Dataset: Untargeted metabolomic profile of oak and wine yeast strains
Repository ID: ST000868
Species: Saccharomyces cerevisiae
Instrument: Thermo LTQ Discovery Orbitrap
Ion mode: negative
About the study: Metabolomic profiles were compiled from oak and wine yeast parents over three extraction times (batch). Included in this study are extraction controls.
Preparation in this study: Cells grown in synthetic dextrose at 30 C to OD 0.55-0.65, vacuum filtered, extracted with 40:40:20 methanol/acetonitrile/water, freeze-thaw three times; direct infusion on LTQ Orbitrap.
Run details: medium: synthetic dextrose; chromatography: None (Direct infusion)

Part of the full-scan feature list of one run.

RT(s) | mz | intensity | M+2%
6 | 178.964 | 2.9e5 | -
6 | 190.964 | 1.1e5 | -
6 | 323.190 | 1.1e5 | -
6 | 325.185 | 8.5e4 | -
6 | 309.175 | 6.3e4 | -
6 | 369.040 | 5.1e4 | -
6 | 356.991 | 3.9e4 | -
6 | 243.197 | 3.3e4 | -
6 | 96.961 | 2.1e7 | -
6 | 98.956 | 7.3e5 | -
6 | 338.989 | 1.6e5 | -
6 | 174.938 | 1.2e5 | -
6 | 91.041 | 1.1e5 | -
6 | 272.089 | 8.7e4 | -
6 | 456.809 | 7.1e4 | -
6 | 309.191 | 5.0e4 | -
7 | 336.860 | 3.2e5 | -
7 | 218.906 | 2.2e5 | -
7 | 81.954 | 1.1e5 | -
7 | 450.800 | 7.4e4 | -
7 | 338.856 | 5.9e4 | -
7 | 218.914 | 4.6e4 | -
7 | 434.827 | 3.8e4 | -
7 | 474.779 | 3.5e4 | -
7 | 300.263 | 5.1e4 | -
7 | 339.201 | 4.6e4 | -
7 | 266.152 | 4.5e4 | -
7 | 285.271 | 4.5e4 | -
7 | 114.057 | 4.5e4 | -
7 | 292.896 | 4.2e4 | -
8 | 241.218 | 1.4e5 | -
8 | 472.782 | 1.1e5 | -
8 | 130.088 | 1.1e5 | -
8 | 116.072 | 9.2e4 | -
8 | 216.910 | 3.3e6 | -
8 | 255.233 | 3.1e6 | 1
8 | 79.958 | 3.0e6 | -
8 | 227.202 | 1.9e6 | -
8 | 281.249 | 6.0e5 | -
8 | 71.014 | 3.8e5 | -
8 | 253.218 | 3.6e5 | -
8 | 271.228 | 2.3e5 | -
8 | 199.171 | 2.0e5 | -
8 | 314.878 | 1.9e5 | -
8 | 97.960 | 1.3e5 | -
8 | 118.981 | 9.9e4 | -
8 | 143.047 | 8.6e4 | -
8 | 127.052 | 7.8e4 | -
8 | 143.108 | 7.1e4 | -
8 | 269.213 | 6.8e4 | -
8 | 104.036 | 4.0e4 | -
8 | 242.177 | 2.7e4 | -
9 | 96.961 | 2.2e7 | -
9 | 194.928 | 7.8e6 | -
9 | 98.956 | 1.0e6 | -
9 | 89.025 | 5.9e5 | -
9 | 101.025 | 5.8e5 | -
9 | 196.924 | 5.5e5 | -
9 | 352.834 | 4.7e5 | -
9 | 78.959 | 4.4e5 | -
9 | 299.260 | 3.2e5 | -
9 | 128.036 | 2.5e5 | -
9 | 119.035 | 2.4e5 | -
9 | 59.014 | 2.2e5 | -
9 | 330.852 | 2.0e5 | -
9 | 171.140 | 1.6e5 | -
9 | 98.965 | 1.4e5 | -
9 | 195.927 | 1.0e5 | -
9 | 196.932 | 9.1e4 | -
9 | 354.830 | 6.5e4 | -
9 | 370.804 | 5.1e4 | -
9 | 184.986 | 4.2e4 | -
9 | 85.030 | 1.6e5 | -
9 | 87.009 | 9.8e4 | -
9 | 132.997 | 8.1e4 | -
9 | 311.170 | 6.0e4 | -
9 | 115.041 | 4.5e4 | -
9 | 313.239 | 3.1e4 | -
10 | 232.884 | 2.5e6 | -
10 | 368.808 | 2.3e5 | -
10 | 234.879 | 1.4e5 | -
10 | 488.756 | 1.1e5 | -
10 | 297.244 | 8.6e4 | -
10 | 677.499 | 6.5e4 | -
10 | 466.775 | 4.7e4 | -
10 | 194.937 | 1.1e6 | -
10 | 232.893 | 3.1e5 | -
10 | 244.014 | 5.0e4 | -
10 | 504.729 | 4.3e4 | -
10 | 233.884 | 4.2e4 | -
11 | 113.025 | 4.8e5 | -
11 | 234.883 | 8.5e4 | -
11 | 118.051 | 7.8e4 | -
11 | 699.845 | 4.8e4 | -
11 | 117.037 | 4.7e4 | -
11 | 217.909 | 4.1e4 | -
11 | 434.930 | 1.5e5 | -
11 | 404.045 | 1.1e5 | -
11 | 390.791 | 7.2e4 | -
11 | 783.193 | 4.4e4 | -
11 | 149.046 | 4.0e4 | -
11 | 73.030 | 3.9e4 | -
11 | 99.008 | 2.8e4 | -
12 | 272.056 | 1.4e5 | -
12 | 254.959 | 1.0e5 | -
12 | 88.041 | 7.7e4 | -
12 | 378.073 | 5.0e4 | -
12 | 281.970 | 4.1e4 | -
12 | 406.763 | 3.1e4 | -
12 | 195.810 | 2.6e4 | -
12 | 277.024 | 9.6e5 | 4
12 | 224.948 | 1.5e5 | -
12 | 495.044 | 1.4e5 | -
12 | 450.903 | 1.2e5 | -
12 | 206.938 | 1.1e5 | -
12 | 280.986 | 3.6e4 | -
12 | 244.023 | 3.4e4 | -
12 | 243.040 | 2.3e4 | -
13 | 111.009 | 2.4e5 | -
13 | 379.070 | 1.7e5 | -
13 | 270.840 | 1.7e5 | -
13 | 134.917 | 1.6e5 | -
13 | 321.064 | 9.3e4 | -
13 | 108.997 | 8.7e4 | -
13 | 374.816 | 8.1e4 | -
13 | 95.014 | 8.0e4 | -
13 | 303.952 | 8.0e4 | -
13 | 232.903 | 6.5e4 | -
13 | 775.467 | 5.2e4 | -
13 | 376.945 | 3.8e4 | -
13 | 129.020 | 3.8e4 | -
13 | 428.745 | 2.8e4 | -
13 | 277.034 | 5.3e5 | -
13 | 254.866 | 2.4e5 | -
13 | 174.089 | 2.2e5 | -
13 | 314.980 | 2.0e5 | -
13 | 393.085 | 1.1e5 | -
13 | 292.822 | 9.0e4 | -
13 | 154.063 | 7.5e4 | -
13 | 680.345 | 5.0e4 | -
13 | 335.080 | 4.9e4 | -
13 | 139.008 | 4.3e4 | -
13 | 221.013 | 3.9e4 | -
13 | 83.014 | 3.5e4 | -
13 | 196.856 | 3.3e4 | -
13 | 260.874 | 2.5e4 | -
14 | 146.046 | 1.5e6 | -
14 | 366.110 | 4.8e5 | -
14 | 132.031 | 2.9e5 | -
14 | 184.002 | 1.6e5 | -
14 | 194.947 | 9.7e4 | -
14 | 205.053 | 7.9e4 | -
14 | 354.152 | 7.7e4 | -
14 | 125.025 | 7.1e4 | -
14 | 352.936 | 6.0e4 | -
14 | 148.992 | 5.2e4 | -
14 | 472.885 | 4.7e4 | -
14 | 486.006 | 4.7e4 | -
14 | 555.155 | 4.6e4 | -
14 | 412.772 | 3.6e4 | -
14 | 266.005 | 3.2e4 | -
14 | 309.029 | 3.0e4 | -
14 | 367.106 | 2.2e6 | 2
14 | 102.057 | 3.5e5 | -
14 | 326.110 | 1.3e5 | -
14 | 215.033 | 1.2e5 | -
14 | 156.991 | 1.1e5 | -
14 | 699.857 | 3.9e4 | -
14 | 302.968 | 3.8e4 | -
14 | 282.034 | 3.5e4 | -
14 | 399.748 | 2.9e4 | -
15 | 179.057 | 1.0e6 | -
15 | 145.062 | 9.7e5 | -
15 | 359.120 | 5.5e5 | -
15 | 325.126 | 3.1e5 | -
15 | 131.083 | 2.9e5 | -
15 | 143.036 | 1.6e5 | -
15 | 247.064 | 1.5e5 | -
15 | 168.991 | 1.3e5 | -
15 | 141.018 | 1.1e5 | -
15 | 336.962 | 8.8e4 | -
15 | 153.018 | 7.9e4 | -
15 | 131.036 | 6.6e4 | -
15 | 174.078 | 6.5e4 | -
15 | 344.033 | 6.2e4 | -
15 | 217.012 | 6.1e4 | -
15 | 104.036 | 5.1e4 | -
15 | 246.067 | 5.0e4 | -
15 | 167.044 | 4.8e4 | -
15 | 361.008 | 4.8e4 | -
15 | 280.995 | 3.7e4 | -
15 | 201.039 | 3.4e4 | -
15 | 320.987 | 3.0e4 | -
15 | 173.093 | 2.9e4 | -
15 | 199.002 | 2.4e4 | -
15 | 161.046 | 2.3e5 | -
15 | 168.028 | 1.2e5 | -
15 | 307.085 | 1.0e5 | -
15 | 187.042 | 9.5e4 | -
15 | 158.971 | 5.5e4 | -
15 | 244.894 | 4.6e4 | -
15 | 319.926 | 4.6e4 | -
16 | 228.919 | 1.0e5 | -
16 | 283.030 | 1.0e5 | -
16 | 195.804 | 6.3e4 | -
16 | 183.018 | 4.9e4 | -
16 | 318.952 | 4.8e4 | -
16 | 383.066 | 4.2e4 | -
17 | 112.986 | 3.4e4 | -
17 | 290.872 | 3.1e4 | -
17 | 216.125 | 4.2e4 | -
18 | 281.108 | 1.0e5 | -
18 | 268.860 | 3.6e4 | -
18 | 318.120 | 3.0e4 | -
18 | 357.071 | 2.9e4 | -
18 | 200.982 | 2.5e4 | -
19 | 252.886 | 5.6e4 | -
19 | 251.098 | 3.9e4 | -
19 | 154.916 | 3.8e4 | -
19 | 132.937 | 3.4e4 | -
19 | 274.868 | 3.3e4 | -
19 | 216.956 | 3.2e4 | -
19 | 94.981 | 2.6e6 | -
19 | 290.842 | 5.2e4 | -
19 | 330.864 | 3.5e4 | -
20 | 486.012 | 5.0e4 | -
20 | 195.796 | 5.4e4 | -
20 | 304.849 | 4.0e4 | -
20 | 188.903 | 3.3e4 | -
20 | 157.124 | 3.1e4 | -
20 | 197.004 | 3.0e4 | -
21 | 103.058 | 7.7e4 | -
21 | 230.950 | 7.1e4 | -
21 | 87.514 | 2.2e4 | -
21 | 272.847 | 3.6e4 | -
21 | 241.218 | 2.5e4 | -
22 | 211.061 | 9.7e4 | -
22 | 77.970 | 4.7e4 | -
22 | 238.860 | 4.5e4 | -
23 | 94.981 | 2.6e6 | -
23 | 276.854 | 1.6e5 | -
23 | 318.901 | 7.4e4 | -
23 | 145.099 | 5.3e4 | -
23 | 235.041 | 4.5e4 | -
23 | 332.999 | 4.4e4 | -
23 | 173.958 | 3.2e4 | -
23 | 178.060 | 3.0e4 | -
23 | 250.907 | 2.7e4 | -
23 | 236.862 | 2.7e5 | -
23 | 192.994 | 2.3e5 | -
23 | 157.064 | 1.8e5 | -
23 | 254.875 | 1.6e5 | -
23 | 320.844 | 1.1e5 | -
23 | 270.849 | 8.5e4 | -
23 | 196.963 | 7.3e4 | -
23 | 198.906 | 6.6e4 | -
23 | 348.826 | 4.3e4 | -
23 | 336.818 | 3.6e4 | -
24 | 173.105 | 2.6e5 | -
24 | 358.800 | 8.7e4 | -
24 | 147.068 | 5.2e4 | -
24 | 382.819 | 5.1e4 | -
24 | 279.002 | 4.1e4 | -
24 | 143.108 | 3.0e4 | -
24 | 96.985 | 2.5e4 | -
26 | 308.928 | 7.2e4 | -
26 | 486.006 | 4.8e4 | -
26 | 194.034 | 2.7e4 | -
26 | 317.869 | 2.4e4 | -
27 | 115.017 | 1.1e5 | -
27 | 132.937 | 4.7e4 | -
27 | 225.008 | 4.2e4 | -
27 | 699.853 | 4.1e4 | -
28 | 783.200 | 4.2e4 | -
28 | 171.140 | 3.1e4 | -
28 | 338.857 | 5.8e4 | -
28 | 188.904 | 3.5e4 | -
29 | 317.025 | 5.5e4 | -
29 | 342.826 | 1.7e5 | -
29 | 332.853 | 8.5e4 | -
29 | 262.878 | 5.5e4 | -
29 | 154.916 | 5.2e4 | -
29 | 60.993 | 5.2e4 | -
29 | 360.840 | 4.6e4 | -
29 | 78.967 | 4.5e4 | -
29 | 269.249 | 3.4e4 | -
29 | 274.868 | 3.4e4 | -
30 | 94.981 | 3.2e6 | -
30 | 220.888 | 6.6e5 | -
30 | 160.950 | 2.9e5 | -
30 | 260.880 | 2.7e5 | -
30 | 116.960 | 2.1e5 | -
30 | 302.927 | 1.8e5 | -
30 | 159.007 | 1.3e5 | -
30 | 222.886 | 9.6e4 | -
30 | 376.814 | 4.8e4 | -
30 | 238.860 | 3.7e4 | -
30 | 279.164 | 3.2e4 | -
30 | 150.948 | 6.9e4 | -
30 | 399.749 | 3.8e4 | -
30 | 252.962 | 3.8e4 | -
32 | 145.105 | 2.5e4 | -
32 | 66.086 | 2.3e4 | -
32 | 699.846 | 4.5e4 | -
33 | 330.864 | 3.0e4 | -
34 | 195.795 | 5.2e4 | -
35 | 219.068 | 3.5e4 | -
35 | 79.958 | 2.6e4 | -
36 | 338.859 | 6.2e4 | -
36 | 350.870 | 4.4e4 | -
36 | 216.005 | 3.8e4 | -
36 | 157.124 | 3.2e4 | -
36 | 571.739 | 2.0e4 | -
37 | 486.014 | 4.2e4 | -
37 | 250.907 | 3.8e4 | -
37 | 292.864 | 3.4e4 | -
37 | 83.048 | 2.8e4 | -
38 | 178.060 | 3.4e4 | -
38 | 272.922 | 3.1e4 | -
39 | 399.749 | 4.2e4 | -
39 | 78.967 | 3.4e4 | -
39 | 485.965 | 5.2e4 | -
39 | 699.790 | 4.3e4 | -
40 | 680.333 | 3.4e4 | -
42 | 399.733 | 2.7e4 | -
